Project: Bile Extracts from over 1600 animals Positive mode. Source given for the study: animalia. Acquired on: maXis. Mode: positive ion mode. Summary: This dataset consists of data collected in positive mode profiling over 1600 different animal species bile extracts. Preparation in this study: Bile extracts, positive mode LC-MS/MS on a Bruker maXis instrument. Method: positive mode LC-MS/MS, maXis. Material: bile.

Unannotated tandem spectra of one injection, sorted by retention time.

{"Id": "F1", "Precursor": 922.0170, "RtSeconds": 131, "mzs": [213.0737, 284.1187, 701.9545, 820.9791, 837.1540, 922.0141], "intensities": [4, 4, 4, 5, 4, 100]}

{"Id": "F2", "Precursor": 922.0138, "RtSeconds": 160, "mzs": [257.0983, 301.0770, 302.0756, 313.1212, 333.1195, 504.1788, 602.0164, 676.2758, 688.1786, 922.0133], "intensities": [5, 14, 5, 5, 5, 5, 5, 7, 5, 100]}

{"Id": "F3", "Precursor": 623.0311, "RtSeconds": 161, "mzs": [269.9369, 289.9406, 329.9582, 331.9521, 333.9474, 351.9601, 352.9448, 353.9458, 393.9677, 413.9749, 415.9702, 416.9489, 455.9869, 457.9838, 475.9929, 477.9892, 478.9846, 540.0060, 541.0097, 558.0183, 559.0154, 623.0311], "intensities": [5, 7, 5, 14, 7, 9, 5, 4, 23, 18, 15, 4, 19, 7, 23, 40, 5, 100, 10, 35, 5, 86]}

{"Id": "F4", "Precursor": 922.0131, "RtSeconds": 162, "mzs": [257.0952, 259.0975, 301.0300, 301.0717, 302.0722, 348.0049, 365.1207, 567.2388, 735.0621, 922.0035], "intensities": [7, 5, 6, 15, 5, 5, 6, 5, 6, 100]}

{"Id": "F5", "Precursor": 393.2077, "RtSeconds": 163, "mzs": [149.0197, 163.0757, 164.0289, 167.0251, 174.0785, 184.0706, 186.0746, 193.0134, 216.0606, 229.0860, 235.0512, 261.0837, 277.2235, 283.0372, 319.1267, 322.2083, 345.1173, 367.1584, 376.0955, 393.2101], "intensities": [11, 4, 4, 6, 4, 4, 4, 4, 4, 4, 4, 4, 4, 4, 4, 4, 4, 4, 4, 100]}

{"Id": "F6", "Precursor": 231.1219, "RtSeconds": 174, "mzs": [99.0466, 144.0838, 146.0616, 160.0521, 172.0564, 172.0777, 172.1114, 173.0647, 173.1066, 175.0415, 182.0948, 186.0879, 187.0966, 188.0882, 194.0323, 195.0219, 200.0988, 200.1419, 201.0440, 201.1111, 202.0880, 202.1555], "intensities": [31, 51, 73, 50, 29, 90, 83, 43, 37, 30, 33, 87, 74, 30, 38, 49, 93, 100, 32, 90, 34, 33]}

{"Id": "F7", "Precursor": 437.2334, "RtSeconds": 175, "mzs": [139.0758, 140.0716, 143.0872, 145.0787, 177.0895, 183.0707, 194.0438, 198.0793, 208.0658, 219.1721, 223.0811, 239.1035, 239.1409, 241.1143, 252.1146, 280.1559, 300.0903, 305.1707, 309.0714, 404.1697, 421.1556, 437.2301], "intensities": [5, 9, 5, 6, 6, 6, 7, 5, 7, 6, 8, 5, 7, 6, 9, 7, 6, 6, 5, 5, 8, 100]}

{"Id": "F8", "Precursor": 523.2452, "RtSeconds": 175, "mzs": [178.0633, 179.0406, 227.1073, 246.1328, 258.1410, 271.1144, 272.1270, 285.1378, 297.1628, 307.1131, 307.1435, 336.2449, 352.2236, 353.2285, 354.1648, 354.2397, 355.2485, 356.2140, 356.2487, 380.1982, 398.2283, 523.2391], "intensities": [4, 4, 4, 5, 4, 4, 4, 4, 4, 4, 6, 7, 12, 5, 7, 100, 30, 4, 4, 4, 18, 43]}

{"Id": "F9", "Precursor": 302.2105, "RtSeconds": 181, "mzs": [105.0467, 107.0888, 108.0334, 117.0706, 118.9943, 127.0656, 137.0643, 143.0700, 151.0777, 183.0835, 186.0888, 191.0398, 202.0826, 203.0571, 210.9550, 211.0571, 213.0387, 229.0954, 270.1709, 300.0164, 302.2076], "intensities": [6, 5, 5, 6, 6, 5, 12, 6, 6, 9, 7, 7, 6, 8, 6, 7, 7, 8, 11, 5, 100]}

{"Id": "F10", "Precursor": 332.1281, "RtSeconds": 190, "mzs": [149.0955, 178.1325, 179.0482, 197.1152, 208.1084, 209.0965, 223.1015, 234.1156, 235.1346, 236.1413, 237.1426, 240.1141, 249.0643, 250.1327, 250.1594, 251.1586, 268.1671, 270.1512, 270.1891, 316.1964, 330.2027, 332.1315], "intensities": [7, 5, 5, 7, 10, 5, 6, 6, 5, 57, 8, 6, 8, 21, 85, 15, 9, 7, 7, 13, 11, 100]}

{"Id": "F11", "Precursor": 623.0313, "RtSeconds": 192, "mzs": [125.9929, 287.9505, 289.9435, 290.9272, 292.9235, 311.9469, 331.9547, 351.9604, 373.9633, 393.9700, 413.9766, 415.9702, 455.9839, 457.9833, 475.9917, 477.9892, 478.9922, 540.0062, 541.0023, 558.0180, 559.0219, 623.0314], "intensities": [5, 6, 8, 4, 5, 5, 12, 9, 5, 21, 13, 14, 18, 7, 19, 37, 4, 96, 13, 33, 6, 100]}

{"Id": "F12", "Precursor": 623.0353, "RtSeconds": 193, "mzs": [204.9749, 269.9340, 289.9457, 290.9216, 291.9366, 329.9581, 331.9529, 351.9564, 353.9511, 373.9568, 393.9742, 395.9692, 413.9780, 415.9736, 455.9857, 457.9830, 475.9923, 477.9884, 540.0068, 541.0105, 558.0153, 623.0328], "intensities": [4, 5, 5, 5, 4, 4, 11, 8, 6, 4, 22, 5, 17, 15, 20, 7, 25, 36, 100, 15, 34, 94]}

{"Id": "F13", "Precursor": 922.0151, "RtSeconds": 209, "mzs": [196.0872, 226.1146, 251.0998, 277.1176, 301.1613, 338.1378, 446.0828, 526.2537, 554.1158, 566.2252, 572.2170, 574.1509, 589.1982, 602.2398, 714.7137, 789.9948, 859.3770, 919.2245, 922.0165], "intensities": [7, 5, 5, 5, 6, 5, 6, 6, 7, 6, 9, 7, 5, 5, 5, 6, 5, 5, 100]}

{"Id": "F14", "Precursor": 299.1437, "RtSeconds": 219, "mzs": [102.0587, 131.0815, 160.0797, 160.1105, 161.0954, 168.0816, 170.0900, 171.1053, 182.0979, 183.1134, 184.1107, 196.1095, 197.1131, 210.1280, 211.1351, 212.1443, 213.1486, 224.1415, 235.1308, 282.1825, 283.1885, 299.1451], "intensities": [8, 10, 8, 13, 8, 10, 9, 24, 10, 10, 8, 29, 9, 27, 18, 13, 10, 11, 8, 100, 18, 21]}

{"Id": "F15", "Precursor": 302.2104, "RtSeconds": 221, "mzs": [107.0887, 147.0811, 170.0925, 182.0986, 184.0821, 184.1147, 185.1256, 186.1419, 196.1087, 200.1437, 201.1466, 210.1264, 268.2046, 272.1548, 282.1820, 283.1950, 284.1737, 286.1723, 287.1919, 300.1941, 300.2288, 302.2105], "intensities": [2, 2, 2, 2, 3, 2, 3, 2, 3, 5, 3, 6, 3, 2, 16, 7, 5, 2, 3, 2, 2, 100]}

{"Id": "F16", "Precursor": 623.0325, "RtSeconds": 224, "mzs": [287.9469, 289.9398, 290.9308, 291.9350, 331.9541, 333.9461, 351.9568, 353.9594, 393.9684, 395.9682, 413.9786, 415.9727, 455.9878, 457.9842, 475.9929, 477.9871, 478.9772, 539.8844, 540.0032, 541.0092, 558.0188, 623.0303], "intensities": [4, 6, 6, 4, 12, 4, 6, 5, 22, 5, 15, 13, 18, 6, 22, 33, 5, 4, 100, 10, 33, 83]}

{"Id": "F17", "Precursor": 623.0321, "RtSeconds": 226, "mzs": [287.9474, 289.9465, 291.9311, 311.9441, 331.9559, 349.9658, 351.9545, 353.9573, 393.9712, 413.9757, 415.9718, 416.9574, 455.9868, 457.9836, 475.9920, 477.9880, 478.9944, 540.0039, 541.0120, 558.0163, 559.0219, 623.0322], "intensities": [5, 7, 4, 4, 15, 4, 10, 6, 23, 14, 15, 4, 19, 9, 24, 43, 4, 99, 13, 34, 5, 100]}

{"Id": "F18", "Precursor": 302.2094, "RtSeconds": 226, "mzs": [103.0193, 119.0835, 121.0999, 136.0689, 159.1145, 173.1061, 182.0091, 184.0732, 184.1107, 193.0860, 195.1109, 197.1280, 199.1247, 200.0746, 200.1442, 201.1522, 228.0946, 240.1013, 282.1866, 287.1912, 300.1988, 302.2096], "intensities": [3, 3, 3, 3, 3, 3, 3, 3, 3, 3, 3, 3, 3, 3, 9, 4, 3, 4, 6, 3, 10, 100]}

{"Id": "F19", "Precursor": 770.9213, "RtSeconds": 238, "mzs": [335.2361, 336.2366, 353.2463, 460.2493, 461.2537, 478.2605, 479.2626, 480.2623, 496.2712, 497.2751, 498.2733, 514.2824, 515.2827, 516.2815], "intensities": [20, 5, 9, 30, 9, 54, 17, 5, 100, 29, 10, 48, 14, 5]}

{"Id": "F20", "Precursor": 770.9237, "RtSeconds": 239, "mzs": [335.2358, 336.2344, 353.2462, 371.2547, 460.2505, 461.2502, 478.2619, 479.2637, 480.2587, 496.2722, 497.2746, 498.2733, 514.2825, 515.2842, 516.2871], "intensities": [17, 5, 12, 3, 24, 7, 54, 17, 5, 100, 28, 8, 54, 16, 4]}

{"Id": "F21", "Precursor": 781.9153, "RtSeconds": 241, "mzs": [184.0770, 273.1788, 335.2426, 371.2566, 411.2531, 460.2406, 461.2574, 478.2521, 479.2115, 479.2679, 480.2585, 496.2694, 497.2639, 512.2517, 514.2856, 515.2866, 518.2564, 532.2403, 536.1784, 536.2640, 537.2667, 538.2850], "intensities": [8, 7, 32, 8, 8, 18, 8, 44, 8, 22, 12, 62, 25, 8, 53, 13, 7, 10, 12, 100, 29, 8]}

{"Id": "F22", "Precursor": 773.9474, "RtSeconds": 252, "mzs": [319.2409, 337.2503, 338.2574, 462.2659, 463.2698, 464.2672, 480.2765, 481.2798, 482.2769, 498.2881, 499.2891, 516.2984, 517.3018], "intensities": [3, 17, 4, 100, 29, 9, 44, 13, 4, 28, 9, 10, 3]}

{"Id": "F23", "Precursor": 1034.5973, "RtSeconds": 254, "mzs": [337.2509, 338.2553, 462.2661, 463.2686, 464.2669, 480.2759, 481.2801, 482.2780, 498.2868, 499.2901, 500.2862, 516.2969, 517.3016, 1031.5912, 1032.5956], "intensities": [13, 4, 100, 32, 10, 46, 15, 5, 31, 10, 3, 10, 4, 5, 3]}

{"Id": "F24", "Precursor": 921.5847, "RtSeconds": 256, "mzs": [319.2409, 335.2378, 337.2521, 338.2543, 353.2460, 370.2767, 388.2823, 389.2699, 406.2954, 407.2953, 462.2655, 463.2693, 464.2617, 480.2748, 481.2763, 498.2889, 499.2908, 516.3018], "intensities": [4, 3, 21, 4, 10, 4, 7, 10, 45, 9, 100, 32, 8, 40, 9, 21, 5, 4]}

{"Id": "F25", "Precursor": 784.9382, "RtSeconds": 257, "mzs": [227.1399, 337.2476, 338.2511, 395.2503, 413.2563, 462.2657, 463.2718, 464.2630, 480.2775, 481.2815, 482.2809, 484.2570, 498.2864, 499.2831, 502.2604, 516.2918, 520.2723, 521.2722, 538.1580, 538.2803, 539.2866, 540.2778], "intensities": [4, 18, 5, 6, 9, 100, 34, 8, 43, 13, 5, 8, 24, 8, 11, 8, 21, 7, 4, 85, 39, 9]}

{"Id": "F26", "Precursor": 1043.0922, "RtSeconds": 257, "mzs": [337.2506, 462.1710, 462.2662, 463.2704, 464.2593, 480.2782, 481.2841, 482.2818, 498.2880, 499.2884, 500.2380, 512.2684, 516.2958, 517.3081, 520.2808, 538.2791, 539.2858, 540.2726, 622.0380, 1031.5867, 1032.5981, 1033.5690], "intensities": [10, 8, 79, 36, 7, 84, 16, 8, 82, 28, 7, 7, 47, 12, 9, 100, 27, 12, 7, 32, 18, 8]}

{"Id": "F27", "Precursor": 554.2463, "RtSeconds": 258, "mzs": [104.1037, 126.0209, 148.0041, 184.0721, 359.2042, 395.2542, 427.2308, 460.2629, 462.2614, 484.2539, 500.2304, 518.2217, 520.2686, 534.2504, 536.1186, 536.2364, 537.2374, 551.2639, 552.2003, 552.2388, 552.3463, 554.2444], "intensities": [3, 1, 3, 16, 2, 2, 1, 2, 2, 2, 2, 4, 2, 2, 1, 11, 6, 2, 2, 2, 2, 100]}

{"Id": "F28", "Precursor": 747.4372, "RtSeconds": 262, "mzs": [126.0192, 337.2527, 355.2613, 356.2668, 462.2656, 463.2682, 480.2758, 481.2808, 482.2726, 496.2710, 498.2097, 498.2896, 499.2980, 500.2903], "intensities": [13, 8, 7, 6, 12, 7, 100, 33, 10, 9, 3, 25, 8, 3]}

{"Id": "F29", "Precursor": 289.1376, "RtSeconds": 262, "mzs": [131.0825, 133.0560, 145.0997, 147.0469, 147.0754, 159.1167, 161.0585, 162.0605, 163.9718, 173.0622, 181.9719, 187.0752, 188.0769, 199.9884, 217.9978, 225.1237, 226.1344, 243.1358, 244.1416, 251.1857, 261.1429, 275.1620], "intensities": [3, 4, 4, 5, 4, 5, 100, 9, 3, 22, 4, 38, 7, 12, 4, 6, 3, 15, 3, 3, 4, 3]}

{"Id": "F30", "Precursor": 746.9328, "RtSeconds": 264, "mzs": [126.0239, 184.0663, 337.2583, 338.2566, 355.2545, 395.1917, 395.2305, 462.2516, 462.2721, 480.2772, 481.2827, 482.2737, 496.2604, 496.2866, 498.2935, 499.2885, 500.2879, 520.2716], "intensities": [18, 4, 8, 5, 11, 4, 5, 9, 10, 100, 35, 15, 6, 8, 27, 10, 6, 6]}
